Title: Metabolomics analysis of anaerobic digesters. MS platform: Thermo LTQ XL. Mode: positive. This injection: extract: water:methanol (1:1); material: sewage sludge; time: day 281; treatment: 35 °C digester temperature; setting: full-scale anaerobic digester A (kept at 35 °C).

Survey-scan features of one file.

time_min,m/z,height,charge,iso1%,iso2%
8.14,212.087,1.0e4,-,-,-
8.14,316.223,1.0e4,-,-,-
8.15,402.313,1.5e4,-,-,-
8.15,204.141,9.8e3,-,-,-
8.15,414.761,8.5e3,-,-,-
8.17,165.113,2.0e5,-,-,-
8.17,268.097,2.4e4,-,-,-
8.17,164.099,7.5e3,-,-,-
8.18,164.049,7.7e3,-,-,-
8.20,60.044,3.4e5,-,-,-
8.20,140.001,1.4e5,-,-,-
8.20,266.157,1.6e4,-,-,-
8.20,286.122,9.7e3,-,-,-
8.20,83.060,8.4e3,-,-,-
8.20,398.002,7.9e3,-,-,-
8.21,409.259,1.3e4,-,-,-
8.21,182.032,7.9e3,-,-,-
8.23,192.141,3.4e4,-,-,-
8.23,455.753,1.9e4,2,57,-
8.23,424.327,1.9e4,-,-,-
8.23,237.123,1.1e4,-,-,-
8.23,330.239,8.4e3,-,-,-
8.24,445.288,3.5e4,2,45,-
8.26,165.109,1.0e5,1,6,-
8.26,370.295,1.2e4,-,-,-
8.26,81.044,1.1e4,-,-,-
8.27,60.044,3.6e5,1,1,-
8.27,463.302,1.5e4,-,-,-
8.27,419.724,1.3e4,-,-,-
8.27,434.791,1.2e4,-,-,-
8.27,95.060,1.0e4,-,-,-
8.27,466.216,9.2e3,-,-,-
8.27,82.970,7.9e3,-,-,-
8.29,59.060,2.7e4,-,-,-
8.29,81.988,2.0e4,-,-,-
8.29,87.091,8.6e3,-,-,-
8.30,114.091,1.6e4,-,-,-
8.30,107.055,8.1e3,-,-,-
8.32,231.170,6.9e4,-,-,-
8.32,446.340,1.5e4,-,-,-
8.32,60.057,1.1e4,-,-,-
8.32,73.076,1.0e4,-,-,-
8.32,488.230,9.4e3,-,-,-
8.33,467.301,3.0e4,-,-,-
8.33,435.250,1.1e4,-,-,-
8.33,243.287,1.1e4,-,-,-
8.33,146.094,9.2e3,-,-,-
8.33,146.099,8.5e3,-,-,-
8.35,166.106,6.7e4,-,-,-
8.35,477.766,2.0e4,-,-,-
8.35,478.817,1.4e4,-,-,-
8.36,456.805,2.0e4,-,-,-
8.36,507.329,1.4e4,-,-,-
8.36,194.598,7.5e3,-,-,-
8.38,164.107,4.0e4,-,-,-
8.38,123.089,2.5e4,-,-,-
8.38,286.120,1.9e4,-,-,-
8.39,64.015,2.7e5,-,-,-
8.39,165.109,1.1e5,1,12,-
8.39,178.125,1.5e4,-,-,-
8.39,468.352,1.2e4,-,-,-
8.39,326.067,1.1e4,-,-,-
8.41,431.272,1.5e4,-,-,-
8.41,124.087,9.9e3,-,-,-
8.41,330.336,8.9e3,-,-,-
8.41,129.102,8.2e3,-,-,-
8.41,212.087,8.0e3,-,-,-
8.41,358.368,7.5e3,-,-,-
8.42,120.966,2.8e4,-,-,-
8.42,467.803,1.3e4,-,-,-
8.42,97.076,8.0e3,-,-,-
8.44,109.076,1.8e4,-,-,-
8.44,489.815,1.2e4,-,-,-
8.44,500.280,1.1e4,-,-,-
8.44,478.268,9.2e3,-,-,-
8.45,500.830,1.3e4,-,-,-
8.45,510.243,1.3e4,-,-,-
8.45,441.737,9.4e3,-,-,-
8.45,123.095,9.2e3,-,-,-
8.47,453.285,1.5e4,-,-,-
8.47,114.893,1.3e4,-,-,-
8.47,288.117,1.3e4,-,-,-
8.47,364.091,9.0e3,-,-,-
8.47,124.087,7.5e3,-,-,-
8.48,489.313,2.4e4,-,-,-
8.48,370.998,1.4e4,-,-,-
8.48,463.750,1.1e4,-,-,-
8.48,80.993,8.3e3,-,-,-
8.50,499.778,2.7e4,-,-,-
8.50,522.844,1.2e4,-,-,-
8.51,117.113,1.8e5,-,-,-
8.51,333.042,6.7e4,1,9,-
8.51,155.087,2.0e4,-,-,-
8.51,253.085,1.7e4,-,-,-
8.51,325.073,1.2e4,-,-,-
8.51,512.379,8.8e3,-,-,-
8.54,60.044,3.6e5,-,-,-
8.54,218.033,1.9e4,-,-,-
8.54,178.122,9.9e3,-,-,-
8.54,104.739,8.6e3,-,-,-
